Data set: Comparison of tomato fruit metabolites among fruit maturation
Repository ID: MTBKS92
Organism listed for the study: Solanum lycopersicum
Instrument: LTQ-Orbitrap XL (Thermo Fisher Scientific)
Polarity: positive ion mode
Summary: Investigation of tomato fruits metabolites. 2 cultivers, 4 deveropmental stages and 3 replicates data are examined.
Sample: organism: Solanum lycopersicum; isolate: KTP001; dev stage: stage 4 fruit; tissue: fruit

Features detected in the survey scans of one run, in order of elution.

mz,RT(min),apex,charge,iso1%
265.023,2.29,6.2e4,-,-
215.128,2.29,4.6e4,-,-
578.299,2.29,3.7e4,-,-
578.194,2.29,3.4e4,-,-
538.127,2.31,2.5e5,-,-
251.034,2.31,8.9e4,-,-
280.995,2.31,6.2e4,-,-
160.072,2.31,5.3e4,-,-
139.531,2.34,4.6e4,-,-
578.077,2.34,3.5e4,-,-
208.100,2.36,1.4e5,-,-
191.074,2.38,8.5e4,-,-
206.081,2.38,3.4e4,-,-
540.143,2.40,5.2e4,-,-
169.134,2.42,6.7e4,-,-
103.054,2.44,1.7e5,-,-
199.305,2.46,1.3e5,-,-
286.092,2.46,8.9e4,-,-
110.060,2.46,4.0e4,-,-
457.085,2.46,3.7e4,-,-
166.074,2.48,1.6e5,-,-
120.073,2.48,8.1e4,-,-
166.062,2.48,7.6e4,-,-
190.107,2.48,7.5e4,-,-
578.082,2.48,6.2e4,-,-
282.055,2.48,6.0e4,-,-
578.187,2.48,5.1e4,-,-
166.335,2.48,5.1e4,-,-
250.039,2.48,4.6e4,-,-
794.041,2.48,4.1e4,-,-
658.209,2.48,3.6e4,-,-
120.077,2.50,2.3e5,-,-
166.098,2.50,1.5e5,-,-
327.054,2.50,1.3e5,-,-
166.056,2.50,1.0e5,-,-
166.053,2.50,9.9e4,-,-
166.121,2.50,9.6e4,-,-
166.050,2.50,9.5e4,-,-
166.116,2.50,9.4e4,-,-
166.064,2.50,9.4e4,-,-
